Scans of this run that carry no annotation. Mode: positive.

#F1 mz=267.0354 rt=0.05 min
73.0474 [100.0]
91.0579 [85.8]
229.0016 [36.8]
252.9833 [26.3]
265.0197 [24.0]
267.0352 [20.8]
227.0222 [11.3]
251.0052 [7.7]
211.0271 [7.0]
225.0421 [6.4]

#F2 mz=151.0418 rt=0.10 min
151.0418 [100.0]
95.0858 [73.0]
100.9359 [68.0]
109.0651 [50.0]
81.0704 [45.4]
91.0578 [44.1]
73.0474 [34.7]
75.0443 [34.4]
75.0267 [32.7]
109.1020 [32.6]

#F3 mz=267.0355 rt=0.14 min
73.0474 [100.0]
91.0579 [80.5]
229.0015 [31.2]
252.9834 [24.1]
265.0199 [20.8]
267.0352 [20.0]
227.0225 [10.1]
251.0047 [6.9]
225.0427 [6.1]
211.0270 [5.6]

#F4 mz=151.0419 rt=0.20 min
151.0418 [100.0]
100.9359 [60.3]
95.0860 [50.4]
109.1016 [38.0]
75.0443 [30.1]
93.0545 [29.5]
67.0551 [28.1]
81.0704 [27.1]
69.0577 [25.8]
109.0651 [21.2]

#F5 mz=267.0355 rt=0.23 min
73.0474 [100.0]
91.0578 [86.0]
229.0015 [38.3]
252.9832 [27.4]
265.0197 [21.8]
267.0350 [20.0]
227.0221 [10.6]
251.0042 [8.7]
225.0426 [6.9]
211.0268 [6.0]

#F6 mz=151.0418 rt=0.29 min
128.0194 [100.0]
100.0248 [51.8]
146.0299 [37.3]
109.9034 [32.0]
118.0352 [27.4]
105.0036 [27.3]
82.0143 [25.0]
86.9932 [24.3]
68.9828 [17.9]
127.9138 [14.9]

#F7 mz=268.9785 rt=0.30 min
268.9783 [100.0]
225.1624 [3.5]
259.0557 [2.9]
220.5806 [2.6]
68.5040 [2.6]
71.2811 [2.4]

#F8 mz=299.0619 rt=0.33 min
299.0622 [100.0]
216.8174 [32.7]
283.0306 [16.0]
266.9995 [4.1]
135.0085 [3.9]

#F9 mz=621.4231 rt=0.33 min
74.0971 [100.0]
183.1624 [54.7]
185.1591 [12.1]
147.1856 [10.4]
223.0476 [2.6]
93.9173 [1.9]
279.9030 [1.7]
57.0707 [1.5]
68.0347 [1.5]
53.9105 [1.5]

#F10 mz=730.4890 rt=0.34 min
74.0971 [100.0]
183.1625 [89.1]
185.1595 [17.5]
216.9225 [16.8]
147.1856 [12.4]
292.2269 [3.9]
303.3138 [3.5]
403.2922 [3.1]
705.9576 [2.5]
57.0707 [2.1]

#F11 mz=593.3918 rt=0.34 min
74.0971 [100.0]
183.1624 [55.8]
185.1593 [16.0]
147.1855 [8.8]
303.3427 [4.9]
303.3108 [4.5]
481.2029 [4.0]
78.0062 [3.2]

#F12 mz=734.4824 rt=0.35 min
74.0970 [100.0]
183.1620 [43.7]
185.1593 [42.7]
147.1854 [14.7]
155.9391 [5.8]
445.1308 [5.0]
517.4666 [4.9]
169.0456 [4.5]

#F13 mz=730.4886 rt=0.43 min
74.0971 [100.0]
183.1624 [92.9]
185.1595 [15.5]
147.1854 [15.4]
292.2282 [5.6]
303.3223 [4.1]
294.2241 [2.3]
184.1669 [2.2]
185.1765 [2.0]
403.2897 [1.9]

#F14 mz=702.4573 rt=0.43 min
183.1623 [100.0]
74.0970 [94.2]
216.9181 [21.0]
185.1593 [18.6]
147.1854 [10.7]
292.2276 [5.0]
303.3183 [4.7]
279.3480 [3.1]
95.9839 [2.8]
89.0959 [2.8]

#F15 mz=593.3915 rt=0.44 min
74.0971 [100.0]
183.1625 [52.2]
185.1597 [17.2]
147.1858 [10.3]
429.1686 [3.1]
349.6885 [2.9]
154.0172 [2.8]
153.9717 [2.5]

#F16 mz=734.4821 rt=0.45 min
74.0971 [100.0]
185.1596 [60.2]
183.1624 [56.1]
303.3325 [11.2]
147.1858 [10.0]
484.5652 [5.5]

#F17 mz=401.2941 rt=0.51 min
258.9636 [100.0]
372.9439 [81.4]
240.9529 [47.1]
218.9838 [44.7]
373.9455 [34.3]
259.9644 [28.7]
276.9742 [17.5]
241.9538 [12.8]
230.9688 [10.2]
219.9845 [8.8]

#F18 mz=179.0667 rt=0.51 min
156.0506 [100.0]
133.0347 [79.1]
151.0453 [39.8]
174.0612 [39.8]
179.0653 [14.1]
115.0243 [11.2]
138.0398 [4.1]
174.0249 [3.5]
100.0246 [1.7]
128.0197 [1.4]

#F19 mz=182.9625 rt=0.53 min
162.9939 [100.0]
134.9990 [58.1]
153.0096 [32.1]
116.9886 [21.0]
144.9833 [14.4]
172.9782 [11.3]
98.9782 [9.0]
126.9728 [4.4]
160.0640 [3.7]
178.0745 [2.9]

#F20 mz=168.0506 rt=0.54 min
158.0663 [100.0]
140.0557 [10.9]
162.9940 [9.9]
168.0507 [3.0]
145.0348 [2.3]
134.9987 [1.5]
100.0760 [1.4]

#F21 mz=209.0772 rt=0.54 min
186.0612 [100.0]
158.0663 [53.7]
176.0769 [29.8]
204.0718 [20.1]
162.9939 [14.8]
140.0557 [7.5]
168.0505 [7.5]
209.0773 [6.6]
186.0114 [2.6]
181.0823 [1.9]

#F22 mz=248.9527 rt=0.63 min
202.9207 [100.0]
220.9313 [64.4]
128.0195 [55.3]
225.9366 [42.7]
96.9223 [33.8]
130.0168 [26.2]
80.9485 [24.9]
243.9478 [20.1]
146.0299 [12.6]
82.9454 [10.4]

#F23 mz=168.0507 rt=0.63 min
158.0664 [100.0]
140.0557 [9.9]
121.9936 [3.5]
145.0095 [3.2]
168.0501 [2.6]
145.0336 [2.5]
100.0759 [2.1]
103.0902 [2.0]
84.9603 [2.0]
64.9833 [1.9]

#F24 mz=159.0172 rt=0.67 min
136.0011 [100.0]
117.9907 [92.2]
99.9803 [26.8]
58.9540 [12.9]
159.0171 [9.8]
154.0116 [6.9]
141.0065 [6.5]
76.9645 [1.6]
94.9748 [1.1]
118.0346 [1.1]

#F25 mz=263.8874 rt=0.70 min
64.0165 [100.0]
80.9486 [9.1]
221.1575 [8.6]
240.9804 [8.5]
221.1789 [5.1]
84.9600 [5.0]
82.9454 [4.9]
244.9466 [4.7]
223.0712 [3.8]

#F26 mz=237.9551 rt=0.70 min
200.9234 [100.0]
218.9340 [59.7]
128.0194 [50.8]
82.9455 [43.6]
80.9485 [41.2]
223.9394 [32.6]
146.0300 [11.9]
84.9603 [11.8]
137.0023 [10.8]
214.9035 [10.6]

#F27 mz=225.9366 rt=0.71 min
202.9206 [100.0]
220.9314 [63.6]
128.0195 [49.0]
225.9365 [29.3]
130.0167 [28.3]
146.0299 [13.1]
179.9506 [10.6]
86.9933 [10.3]
117.9906 [9.2]
148.0276 [7.5]

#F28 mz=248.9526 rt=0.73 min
202.9207 [100.0]
220.9316 [71.5]
128.0194 [53.3]
225.9366 [46.7]
243.9483 [29.2]
130.0170 [26.6]
217.0636 [25.1]
96.9224 [18.2]
80.9482 [15.7]
211.9534 [12.8]

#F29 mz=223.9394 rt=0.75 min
200.9233 [100.0]
128.0193 [78.0]
218.9340 [66.8]
223.9390 [30.2]
146.0296 [20.3]
110.0090 [14.7]
68.9829 [11.4]
86.9933 [11.0]
130.0166 [9.1]
218.9850 [7.9]

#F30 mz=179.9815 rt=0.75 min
100.0248 [100.0]
118.0352 [45.3]
82.0144 [35.3]
179.9812 [30.3]
174.9758 [5.5]
123.0405 [5.1]
141.0511 [2.9]
156.9654 [2.5]
161.9400 [1.6]
157.0180 [1.1]

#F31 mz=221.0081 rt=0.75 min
197.9919 [100.0]
179.9812 [52.0]
100.0248 [41.3]
82.0143 [20.4]
118.0353 [17.5]
91.0580 [15.5]
73.0474 [14.3]
80.9486 [6.1]
202.9972 [5.9]
221.0081 [5.7]

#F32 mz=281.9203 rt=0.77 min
64.0165 [100.0]
80.9484 [11.6]
201.9296 [7.9]
238.7963 [5.7]
89.1097 [5.6]

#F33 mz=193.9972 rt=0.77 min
100.0248 [100.0]
82.0144 [44.9]
118.0353 [43.8]
179.9813 [42.9]
135.0446 [15.8]
188.9920 [13.4]
181.9966 [10.4]
176.1074 [8.7]
163.9860 [8.4]
96.9954 [7.2]

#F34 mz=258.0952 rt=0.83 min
258.0938 [100.0]
58.0659 [14.7]
211.9533 [13.3]
240.0761 [10.8]
60.0565 [9.5]
240.1616 [7.8]
70.0659 [7.7]
74.0970 [7.7]
198.1139 [7.6]
110.0607 [7.6]

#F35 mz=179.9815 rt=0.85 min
100.0248 [100.0]
118.0352 [48.8]
82.0144 [38.1]
179.9813 [33.5]
174.9754 [6.1]
162.0910 [5.4]
123.0405 [5.0]
156.9654 [3.4]
141.0513 [3.1]
134.0970 [2.3]

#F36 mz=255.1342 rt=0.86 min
255.1374 [100.0]
208.9550 [79.7]
231.9707 [12.6]
180.9599 [8.9]
237.1242 [8.9]
190.9453 [5.6]
237.0868 [5.0]
135.0914 [4.4]
224.1096 [4.4]
226.9664 [4.4]

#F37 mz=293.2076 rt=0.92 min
74.0972 [100.0]
190.9878 [67.2]
275.1031 [58.2]
275.1385 [46.0]
80.9483 [32.1]
247.1066 [24.5]
149.0237 [22.4]
234.1124 [19.7]
188.0910 [18.2]
265.1162 [18.0]

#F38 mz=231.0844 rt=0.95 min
231.0830 [100.0]
221.8846 [13.5]
208.9542 [12.8]
84.0451 [10.9]
157.1005 [10.6]
110.0607 [8.6]
185.0962 [8.0]
126.0552 [7.4]
116.0713 [7.2]
214.1239 [6.4]

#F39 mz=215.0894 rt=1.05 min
215.0886 [100.0]
155.0819 [11.9]
170.0813 [10.6]
173.0926 [10.5]
74.0970 [8.5]
197.0938 [7.7]
114.0552 [7.7]
70.0660 [6.3]
169.1340 [6.2]
126.0550 [5.6]

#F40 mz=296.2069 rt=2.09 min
74.0971 [100.0]
278.1035 [10.2]
232.0978 [7.5]
57.0707 [7.2]
250.1079 [7.0]
190.0863 [5.2]
204.1022 [4.6]
278.0674 [4.3]
204.0657 [3.9]
278.1764 [3.7]

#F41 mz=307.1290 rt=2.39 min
307.1277 [100.0]
289.1155 [35.3]
222.1604 [34.5]
261.1200 [32.4]
215.1063 [28.7]
159.0809 [26.2]
58.0659 [24.7]
243.1026 [23.2]
131.0856 [21.5]
143.0854 [20.1]

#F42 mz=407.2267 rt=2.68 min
262.1527 [100.0]
281.1476 [96.4]
74.0971 [14.2]
389.1278 [10.9]
389.1712 [10.0]
297.1130 [8.8]
343.1195 [7.9]
213.0905 [7.7]
263.1359 [7.5]
325.1080 [7.0]

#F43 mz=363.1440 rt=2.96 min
331.1289 [100.0]
216.9847 [88.5]
345.1449 [82.0]
317.1464 [78.8]
74.0971 [76.7]
299.1318 [73.8]
243.1027 [68.4]
215.1072 [63.6]
229.0861 [58.1]
299.0939 [56.8]

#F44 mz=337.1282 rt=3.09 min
319.1242 [100.0]
273.1137 [77.3]
291.1292 [73.2]
245.1166 [68.7]
203.1063 [67.2]
217.0853 [67.0]
231.0997 [62.4]
173.0968 [61.5]
159.0807 [57.2]
213.0918 [56.5]

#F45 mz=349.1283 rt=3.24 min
285.1125 [100.0]
257.1173 [95.1]
303.1242 [86.7]
215.1059 [84.6]
331.1213 [76.7]
229.1226 [71.3]
173.0963 [70.2]
243.1017 [67.7]
143.0854 [59.8]
74.0969 [56.9]

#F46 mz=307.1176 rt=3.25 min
173.0963 [100.0]
243.1018 [97.1]
215.1062 [92.4]
261.1154 [89.1]
201.0903 [88.7]
289.1130 [73.2]
159.0806 [70.2]
145.1016 [68.2]
219.1007 [58.0]
289.1517 [50.0]

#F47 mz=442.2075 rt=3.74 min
74.0970 [100.0]
217.0969 [11.5]
57.0706 [11.1]
379.1346 [3.0]
303.3413 [3.0]
361.1263 [2.8]
303.3087 [2.3]
147.0796 [2.3]
287.1270 [2.3]
229.1211 [2.2]

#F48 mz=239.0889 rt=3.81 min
239.0877 [100.0]
179.1067 [18.6]
105.0703 [16.8]
179.0707 [16.2]
193.0858 [15.6]
119.0858 [15.5]
147.0808 [14.9]
123.0809 [14.7]
133.0656 [14.1]
137.0967 [12.9]

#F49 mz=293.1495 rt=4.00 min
293.1476 [100.0]
247.1449 [48.5]
187.1117 [43.4]
159.1176 [42.3]
173.0962 [41.9]
229.1228 [37.8]
201.0915 [37.8]
145.1019 [37.7]
124.0760 [34.8]
187.0751 [31.3]

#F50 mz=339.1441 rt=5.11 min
339.1410 [100.0]
74.0971 [25.3]
215.1056 [22.0]
173.0970 [21.3]
187.1120 [21.3]
159.1168 [20.7]
201.1272 [16.2]
157.1011 [15.9]
275.1278 [15.9]
205.0860 [15.4]

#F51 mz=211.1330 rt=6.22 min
123.0807 [100.0]
153.0910 [77.0]
211.1311 [75.7]
151.1118 [52.2]
111.0444 [21.0]
147.1167 [19.5]
71.0499 [16.7]
125.0962 [14.4]
165.1274 [14.2]
81.0706 [14.2]

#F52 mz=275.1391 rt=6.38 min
136.0759 [100.0]
275.1383 [57.8]
152.0707 [54.8]
108.0811 [34.4]
93.0704 [14.5]
247.1437 [10.5]
229.1232 [8.4]
173.0962 [7.4]
91.0549 [7.4]
157.1017 [7.3]

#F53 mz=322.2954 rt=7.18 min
74.0971 [100.0]
299.0617 [19.8]
57.0706 [11.6]
283.0296 [4.3]
303.3393 [4.2]
266.9974 [3.5]
215.2719 [3.3]
103.0282 [2.9]
89.8962 [2.6]

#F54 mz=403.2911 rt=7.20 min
74.0970 [100.0]
183.1616 [5.9]
145.1016 [4.5]
119.0858 [4.4]
131.0851 [4.0]
109.1014 [3.9]
177.0897 [3.8]
269.1528 [3.7]
213.1263 [3.7]
303.3249 [3.6]

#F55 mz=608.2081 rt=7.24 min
74.0970 [100.0]
217.4221 [14.2]
57.0706 [11.8]
303.3084 [3.3]
267.4015 [2.4]
186.5334 [2.3]

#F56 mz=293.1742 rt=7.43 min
91.0398 [100.0]
293.1742 [53.5]
158.0816 [36.7]
90.0321 [17.4]
218.1422 [8.9]
149.0238 [4.7]
226.1317 [4.1]
95.0861 [3.5]
159.0905 [3.5]
137.0964 [3.4]

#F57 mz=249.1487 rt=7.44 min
171.1169 [100.0]
131.0857 [91.9]
217.1224 [77.1]
173.1327 [61.0]
145.1013 [55.1]
249.1476 [54.2]
189.1277 [45.1]
143.0854 [32.8]
199.1117 [32.3]
175.0754 [31.2]

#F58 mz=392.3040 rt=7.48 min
74.0971 [100.0]
198.1485 [10.6]
57.0707 [8.6]
232.1089 [6.2]
319.2166 [4.6]
303.3270 [4.0]
218.1550 [3.9]
100.1379 [3.6]

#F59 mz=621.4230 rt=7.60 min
74.0971 [100.0]
183.1626 [47.8]
217.7863 [14.2]
185.1596 [13.1]
303.3412 [5.8]
147.1852 [5.8]
217.8125 [5.4]
495.2163 [4.2]
303.3058 [4.1]
552.2521 [3.7]

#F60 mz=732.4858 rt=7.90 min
74.0971 [100.0]
183.1626 [58.4]
216.8669 [42.9]
185.1594 [31.5]
147.1865 [13.4]
303.3135 [9.9]
483.9725 [6.4]
303.3486 [5.8]
342.2989 [5.4]
110.0783 [4.4]

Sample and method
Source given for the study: environmental samples
Instrument: Q Exactive HF
Preparation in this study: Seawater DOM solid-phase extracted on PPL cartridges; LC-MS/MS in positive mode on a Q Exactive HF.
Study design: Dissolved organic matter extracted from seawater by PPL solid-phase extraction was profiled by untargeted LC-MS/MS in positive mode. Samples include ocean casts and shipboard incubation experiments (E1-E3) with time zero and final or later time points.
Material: seawater dissolved organic matter
Setting: incubation experiment E2
Method: LC-MS/MS positive mode, Q Exactive HF
Extract: PPL solid-phase extraction
Dataset: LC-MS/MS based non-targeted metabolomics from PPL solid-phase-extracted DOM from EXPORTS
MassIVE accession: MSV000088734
